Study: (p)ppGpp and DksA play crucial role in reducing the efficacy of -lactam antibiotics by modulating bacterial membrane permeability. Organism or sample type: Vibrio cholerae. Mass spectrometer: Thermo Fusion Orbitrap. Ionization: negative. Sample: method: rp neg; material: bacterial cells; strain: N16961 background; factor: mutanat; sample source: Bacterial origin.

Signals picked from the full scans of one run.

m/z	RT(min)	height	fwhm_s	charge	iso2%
365.1406	11.90	1.2e4	25	-	-
850.4831	11.90	1.2e4	14	-	-
167.9316	11.90	1.1e4	27	-	-
917.4334	11.90	1.1e4	14	-	-
296.8824	11.90	9.7e3	16	-	-
441.1268	11.90	8.8e3	14	-	-
455.1423	11.90	8.5e3	11	-	-
322.8870	11.90	8.2e3	27	-	-
875.4617	11.90	8.1e3	7	-	-
387.1146	11.90	8.1e3	64	-	-
451.8625	11.90	7.7e3	9	-	-
172.8679	11.90	7.6e3	16	-	-
145.9235	11.90	7.5e3	66	-	-
159.0662	11.90	5.9e3	36	-	-
502.8596	11.94	2.9e4	16	-	-
434.8722	11.94	2.4e4	14	-	-
82.9540	11.94	2.1e4	27	-	-
218.9824	11.94	1.7e4	23	-	-
899.5066	11.94	1.4e4	23	1	-
308.9072	11.94	1.3e4	14	-	-
260.9023	11.94	1.2e4	16	-	-
163.8973	11.94	1.0e4	27	-	-
330.8777	11.94	9.7e3	18	-	-
318.8520	11.94	8.3e3	21	-	-
136.9322	11.94	7.5e3	30	-	-
328.8897	11.94	7.5e3	20	-	-
279.8668	11.94	7.1e3	14	-	-
410.1621	11.94	7.1e3	9	-	-
560.8182	11.94	6.8e3	11	-	-
132.9818	11.94	6.5e3	13	-	-
126.8808	11.94	6.3e3	13	-	-
294.8854	11.97	2.9e4	16	-	-
138.8690	11.97	2.7e4	14	-	-
182.8588	11.97	2.3e4	18	-	-
200.9196	11.97	2.3e4	30	-	-
305.9268	11.97	2.1e4	20	-	-
638.8346	11.97	2.1e4	18	-	-
182.8609	11.97	1.8e4	14	-	-
158.9284	11.97	1.7e4	32	-	-
140.8678	11.97	1.5e4	16	-	-
233.8611	11.97	1.2e4	16	-	-
587.8372	11.97	1.1e4	14	-	-
396.8682	11.97	1.0e4	18	-	-
311.8756	11.97	9.3e3	18	-	-
418.8946	11.97	9.2e3	14	-	-
519.8498	11.97	8.8e3	20	-	-
246.9366	11.97	8.8e3	25	-	-
332.8766	11.97	8.3e3	14	-	-
286.9700	11.97	8.1e3	29	-	-
396.1464	11.97	7.3e3	16	-	-
154.8984	11.97	7.1e3	27	-	-
201.8893	11.97	6.9e3	13	-	-
376.8944	11.97	6.6e3	9	-	-
839.4845	11.97	6.6e3	16	-	-
195.9392	11.97	6.1e3	16	-	-
329.8491	11.97	5.9e3	14	-	-
570.8470	12.00	2.9e4	18	-	-
181.9174	12.00	2.7e4	25	-	-
138.8708	12.00	2.3e4	16	-	-
356.9241	12.00	2.3e4	23	-	-
192.9288	12.00	2.1e4	66	-	-
430.8603	12.00	2.0e4	20	-	-
148.9496	12.00	1.9e4	43	-	-
199.8490	12.00	1.8e4	13	-	-
362.8728	12.00	1.8e4	18	-	-
871.4753	12.00	1.7e4	20	1	-
234.9118	12.00	1.7e4	25	-	-
813.4691	12.00	1.6e4	25	-	-
190.8908	12.00	1.6e4	25	-	-
249.9050	12.00	1.6e4	29	-	-
338.8942	12.00	1.5e4	20	-	-
199.8510	12.00	1.5e4	14	-	-
110.9428	12.00	1.3e4	34	-	-
184.8578	12.00	1.3e4	16	-	-
201.8481	12.00	1.2e4	13	-	-
278.9079	12.00	1.2e4	25	-	-
554.8695	12.00	1.2e4	11	-	-
183.9145	12.00	9.3e3	18	-	-
256.8814	12.00	9.1e3	23	-	-
486.8821	12.00	8.7e3	18	-	-
447.8506	12.00	8.3e3	23	-	-
290.9342	12.00	8.1e3	18	-	-
464.8556	12.00	7.8e3	16	-	-
319.8896	12.00	7.4e3	25	-	-
205.8397	12.00	7.2e3	14	-	-
628.8056	12.00	5.8e3	14	-	-
873.4907	12.02	2.8e4	23	-	-
156.9296	12.02	2.7e4	30	-	-
457.8794	12.02	2.6e4	21	-	-
525.8668	12.02	2.0e4	23	-	-
188.8938	12.02	2.0e4	21	-	-
328.8808	12.02	1.9e4	23	-	-
202.9184	12.02	1.8e4	32	-	-
498.8477	12.02	1.7e4	18	-	-
276.9240	12.02	1.2e4	41	-	-
216.9372	12.02	1.2e4	41	-	-
144.9039	12.02	1.2e4	25	-	-
268.9072	12.02	1.2e4	29	-	-
370.8868	12.02	1.1e4	32	-	-
373.9142	12.02	8.0e3	16	-	-
192.8896	12.02	7.9e3	21	-	-
218.9344	12.02	7.5e3	20	-	-
354.9574	12.02	6.2e3	28	-	-
156.8954	12.02	6.1e3	9	-	-
614.2734	12.05	3.5e4	16	2	-
576.8639	12.05	3.5e4	25	-	-
424.9115	12.05	2.1e4	25	-	-
157.0117	12.05	2.1e4	59	-	-
266.9103	12.05	2.1e4	25	-	-
571.2446	12.05	2.0e4	21	-	-
185.9112	12.05	1.6e4	29	-	-
225.9267	12.05	1.5e4	21	-	-
456.8628	12.05	1.5e4	21	-	-
404.8821	12.05	1.2e4	25	-	-
524.8500	12.05	1.2e4	30	-	-
406.8812	12.05	1.0e4	25	-	-
453.8675	12.05	9.8e3	36	-	-
388.8748	12.05	8.7e3	25	-	-
352.9123	12.05	8.2e3	36	-	-
634.8227	12.05	7.9e3	23	-	-
320.8489	12.05	7.9e3	21	-	-
258.8784	12.05	6.6e3	23	-	-
257.9191	12.05	6.3e3	46	-	-
398.8651	12.05	5.4e3	13	-	-
545.2292	12.08	2.5e4	27	1	-
644.8517	12.08	1.8e4	28	-	-
436.8771	12.08	1.8e4	34	-	-
412.8990	12.08	1.6e4	28	-	-
627.2813	12.08	1.6e4	18	2	-
317.8925	12.08	1.5e4	30	-	-
385.8801	12.08	1.4e4	39	-	-
593.8542	12.08	1.4e4	20	-	-
492.8989	12.08	1.3e4	30	-	-
566.8354	12.08	1.1e4	20	-	-
392.8565	12.08	9.8e3	20	-	-
324.8689	12.08	9.8e3	21	-	-
419.8754	12.08	9.6e3	20	-	-
112.9397	12.08	9.5e3	23	-	-
706.8219	12.08	9.3e3	20	-	-
270.9060	12.08	9.0e3	25	-	-
228.9636	12.08	8.2e3	45	-	-
326.8658	12.08	7.8e3	23	-	-
441.9019	12.08	7.3e3	21	-	-
583.8254	12.08	7.1e3	11	-	-
515.8380	12.08	7.0e3	27	-	-
205.8840	12.08	6.9e3	23	-	-
541.8404	12.08	6.7e3	23	-	-
474.8693	12.08	6.7e3	30	-	-
661.8414	12.08	6.7e3	30	-	-
458.8615	12.08	5.6e3	16	-	-
473.8528	12.08	5.5e3	23	-	-
396.8519	12.08	5.4e3	16	-	-
411.8437	12.08	4.5e3	23	-	-
362.9411	12.11	2.7e4	46	-	-
462.8799	12.11	2.1e4	32	-	-
531.8837	12.11	1.7e4	46	-	-
155.0097	12.11	1.7e4	50	-	-
302.8994	12.11	1.2e4	30	-	-
344.9115	12.11	1.1e4	36	-	-
198.9316	12.11	1.0e4	30	-	-
94.9249	12.11	9.1e3	64	-	-
560.8865	12.11	8.2e3	37	-	-
260.9164	12.11	7.4e3	46	-	-
514.8214	12.11	7.0e3	21	-	-
358.8610	12.11	6.0e3	25	-	-
702.8098	12.11	5.3e3	14	-	-
150.9466	12.11	4.9e3	11	-	-
568.8320	12.11	4.5e3	11	-	-
294.9536	12.14	3.0e4	48	-	-
148.9701	12.14	2.6e4	60	-	-
243.9563	12.14	1.8e4	48	-	-
326.9045	12.14	1.7e4	44	-	-
592.8379	12.14	1.4e4	27	-	-
544.2168	12.14	1.2e4	25	-	-
572.8521	12.14	1.1e4	32	-	-
384.8634	12.14	1.0e4	27	-	-
712.8387	12.14	9.7e3	27	-	-
521.8550	12.14	9.1e3	27	-	-
336.8947	12.14	8.8e3	20	-	-
296.8905	12.14	8.5e3	34	-	-
249.9640	12.14	8.4e3	46	-	-
320.8865	12.14	8.4e3	36	-	-
284.9249	12.14	7.8e3	30	-	-
480.8864	12.14	7.4e3	36	-	-
228.9030	12.14	6.4e3	44	-	-
387.8767	12.14	6.2e3	37	-	-
728.8126	12.14	5.7e3	20	-	-
316.8756	12.14	5.4e3	41	-	-
230.9000	12.14	4.9e3	35	-	-
394.8921	12.17	3.4e4	36	-	-
582.8810	12.17	2.8e4	30	-	-
463.8962	12.17	2.4e4	44	-	-
530.8673	12.17	2.0e4	34	-	-
332.9221	12.17	1.9e4	37	-	-
174.0020	12.17	1.8e4	55	-	-
504.8647	12.17	1.7e4	34	-	-
334.8977	12.17	1.5e4	27	-	-
547.8576	12.17	1.1e4	32	-	-
328.9039	12.17	9.8e3	32	-	-
660.8254	12.17	9.5e3	27	-	-
609.8279	12.17	8.0e3	18	-	-
615.8449	12.17	7.1e3	41	-	-
248.0803	12.17	6.8e3	20	-	-
537.8288	12.17	6.3e3	12	-	-
640.8395	12.17	6.0e3	41	-	-
231.8958	12.17	5.6e3	20	-	-
589.8423	12.17	5.2e3	34	-	-
470.8725	12.17	5.1e3	11	-	-
469.8413	12.17	4.9e3	27	-	-
369.9024	12.17	4.0e3	18	-	-
514.8935	12.20	3.4e4	37	1	-
162.9398	12.20	1.5e4	36	-	-
147.9628	12.20	1.5e4	64	-	-
400.9095	12.20	1.4e4	39	-	-
411.8823	12.20	1.4e4	39	-	-
311.9437	12.20	1.3e4	39	-	-
442.8941	12.20	1.2e4	39	-	-
91.0139	12.20	1.1e4	18	-	-
308.9164	12.20	9.9e3	48	-	-
666.8425	12.20	7.5e3	46	-	-
281.9248	12.20	7.4e3	27	-	-
498.9159	12.20	6.8e3	14	-	-
548.8738	12.20	6.1e3	28	-	-
216.9220	12.20	5.9e3	18	-	-
131.9799	12.20	5.1e3	14	-	-
628.8740	12.20	5.1e3	14	-	-
454.8483	12.20	4.8e3	12	-	-
407.8711	12.20	4.7e3	44	-	-
118.9306	12.20	4.5e3	39	-	-
130.9574	12.20	4.5e3	46	-	-
246.8866	12.20	4.3e3	12	-	-
402.8851	12.23	1.8e4	30	-	-
374.9067	12.23	1.7e4	55	-	-
379.9311	12.23	1.3e4	43	-	-
240.9289	12.23	1.3e4	48	-	-
438.8742	12.23	9.1e3	28	-	-
396.8912	12.23	8.6e3	41	-	-
394.8533	12.23	7.4e3	25	-	-
145.9496	12.23	6.0e3	39	-	-
734.8300	12.23	5.9e3	18	-	-
146.9438	12.23	4.7e3	64	-	-
677.8156	12.23	3.7e3	18	-	-
255.9220	12.26	1.4e4	67	-	-
599.8712	12.26	1.4e4	39	-	-
479.8699	12.26	1.1e4	41	-	-
204.9567	12.26	9.9e3	55	-	-
510.8815	12.26	9.0e3	46	-	-
325.9065	12.26	7.3e3	43	-	-
578.8693	12.26	7.0e3	46	-	-
298.8876	12.26	5.8e3	50	-	-
220.1470	12.26	4.2e3	18	-	-
264.9346	12.29	1.9e4	46	-	-
452.8510	12.29	7.6e3	30	-	-
239.9876	12.29	7.0e3	32	-	-
313.8807	12.29	5.8e3	69	-	-
91.2349	12.29	5.7e3	14	-	-
413.8814	12.29	5.7e3	23	-	-
496.8600	12.29	5.0e3	28	-	-
367.9068	12.29	3.9e3	32	-	-
468.8969	12.32	1.4e4	41	-	-
598.8549	12.32	1.1e4	36	-	-
430.9284	12.32	1.1e4	28	-	-
604.8722	12.32	9.2e3	30	-	-
254.9058	12.32	6.7e3	37	-	-
667.8585	12.32	6.2e3	53	-	-
605.8883	12.32	6.1e3	32	-	-
376.9038	12.32	6.0e3	44	-	-
527.8719	12.32	5.8e3	44	-	-
588.8260	12.32	5.8e3	32	-	-
656.8128	12.32	5.6e3	25	-	-
292.9869	12.32	5.3e3	35	-	-
366.9024	12.32	5.3e3	51	-	-
447.9186	12.32	4.7e3	44	-	-
524.9302	12.32	4.7e3	12	-	-
616.8611	12.32	4.3e3	23	-	-
364.8780	12.32	4.2e3	46	-	-
552.8585	12.32	3.9e3	25	-	-
484.8704	12.32	3.2e3	18	-	-
323.9094	12.35	1.8e4	66	-	-
349.9122	12.35	1.4e4	39	-	-
536.8846	12.35	1.2e4	34	-	-
391.8969	12.35	1.1e4	53	-	-
114.9896	12.35	1.0e4	38	-	-
650.8685	12.35	1.0e4	39	-	-
322.8933	12.35	9.9e3	34	-	-
227.9668	12.35	8.1e3	41	-	-
553.8746	12.35	7.0e3	39	-	-
146.9828	12.35	6.1e3	28	-	-
458.8684	12.35	5.2e3	28	-	-
110.9851	12.35	4.5e3	39	-	-
306.9193	12.38	3.4e4	46	-	-
452.9231	12.38	2.9e4	55	-	-
469.9131	12.38	1.9e4	51	-	-
170.9442	12.38	1.0e4	57	-	-
390.8808	12.38	6.9e3	25	-	-
520.8386	12.38	6.0e3	23	-	-
172.9578	12.38	5.8e3	55	-	-
683.8323	12.38	5.2e3	28	-	-
339.8835	12.38	4.9e3	34	-	-
523.8514	12.38	3.7e3	9	-	-
401.9257	12.41	2.3e4	55	-	-
91.0142	12.41	1.3e4	21	-	-
485.8872	12.41	7.9e3	37	-	-
187.9344	12.41	5.7e3	82	-	-
444.8907	12.41	4.4e3	80	-	-
547.9573	12.41	4.3e3	11	-	-
248.9220	12.41	3.4e3	23	-	-
154.9741	12.44	2.7e4	43	-	-
417.8997	12.44	9.6e3	37	-	-
486.9034	12.44	6.2e3	68	-	-
132.0300	12.44	5.2e3	16	-	-
621.8621	12.44	5.1e3	11	-	-
554.8908	12.44	4.8e3	43	-	-
543.8462	12.44	4.5e3	16	-	-
244.9479	12.44	4.3e3	18	-	-
803.5356	12.44	4.3e3	11	-	-
133.0141	12.44	4.2e3	16	-	-
501.8606	12.44	4.1e3	9	-	-
130.9789	12.44	3.5e3	7	-	-
188.9331	12.44	3.4e3	23	-	-
588.8981	12.50	1.0e4	48	-	-
114.9896	12.50	8.8e3	18	-	-
184.9503	12.50	7.7e3	55	-	-
282.9410	12.50	7.7e3	58	-	-
244.9717	12.50	6.2e3	43	-	-
526.8558	12.50	5.9e3	28	-	-
202.9610	12.50	5.5e3	41	-	-
566.9038	12.50	3.6e3	28	-	-
136.8628	12.53	1.1e4	14	-	-
166.9941	12.53	6.0e3	27	-	-
595.8597	12.53	4.1e3	23	-	-
435.9062	12.53	3.8e3	18	-	-
220.9658	12.53	3.6e3	9	-	-
520.9104	12.56	1.6e4	44	-	-
537.9007	12.56	1.3e4	57	-	-
280.9383	12.56	1.2e4	32	-	-
196.9470	12.56	5.6e3	35	-	-
201.9324	12.56	5.5e3	30	-	-
609.8278	12.56	3.8e3	11	-	-
502.8775	12.56	3.4e3	21	-	-
327.8595	12.59	4.2e3	55	-	-
76.9878	12.59	3.1e3	21	-	-
219.9516	12.65	6.7e3	48	-	-
181.9766	12.65	5.4e3	62	-	-
277.8770	12.65	5.1e3	16	-	-
408.8871	12.65	4.7e3	53	-	-
238.9371	12.65	4.7e3	96	-	-
330.9210	12.65	4.2e3	32	-	-
584.1740	12.65	4.1e3	16	-	-
507.8759	12.65	2.8e3	12	-	-
561.5403	12.68	5.5e3	9	-	-
298.9436	12.68	4.2e3	48	-	-
201.1133	12.68	3.9e3	11	-	-
656.8854	12.68	3.9e3	34	-	-
254.9266	12.68	3.8e3	27	-	-
511.8531	12.68	3.8e3	27	-	-
138.8600	12.68	3.5e3	11	-	-
155.0712	12.71	5.0e3	43	-	-
237.9563	12.73	4.4e3	37	-	-
164.9984	12.73	4.2e3	57	-	-
222.9503	12.73	3.6e3	37	-	-
199.0976	12.73	3.3e3	11	-	-
136.9834	12.73	3.2e3	11	-	-
305.9268	12.73	2.9e3	11	-	-
193.9519	12.76	4.5e3	19	-	-
306.9243	12.76	4.2e3	55	-	-
289.9345	12.76	2.8e3	16	-	-
330.8994	12.76	2.6e3	16	-	-
595.6639	12.79	1.1e4	55	2	-
114.9897	12.79	1.0e4	21	-	-
131.9798	12.79	4.7e3	28	-	-
132.0301	12.79	4.1e3	21	-	-
242.9760	12.82	9.4e3	46	-	-
409.0064	12.82	5.2e3	37	-	-
173.1183	12.82	4.2e3	37	-	-
68.9955	12.82	3.8e3	29	-	-
186.9340	12.82	3.1e3	23	-	-
130.9790	12.82	2.8e3	12	-	-
90.9953	12.85	1.3e4	27	-	-
340.8997	12.85	6.7e3	64	-	-
143.1076	12.85	4.5e3	41	-	-
192.9934	12.88	2.7e4	48	-	-
91.2349	12.88	6.1e3	14	-	-
201.8892	12.88	5.2e3	69	-	-
152.9253	12.88	4.7e3	43	-	-
204.9933	12.88	4.3e3	14	-	-
250.1451	12.88	3.9e3	23	-	-
169.0870	12.88	3.8e3	18	-	-
220.1470	12.88	3.4e3	19	-	-
139.0399	12.88	3.0e3	12	-	-
260.9323	12.88	2.8e3	16	-	-
272.9122	12.91	3.1e3	28	-	-
108.9885	12.94	3.1e3	23	-	-
162.8390	12.97	2.4e4	19	-	-
510.8818	12.97	4.3e3	39	-	-
392.9303	12.97	2.9e3	14	-	-
91.0547	12.97	2.9e3	28	-	-
215.0099	12.97	2.5e3	12	-	-
159.9817	12.97	2.3e3	18	-	-
270.9710	13.00	1.2e4	53	-	-
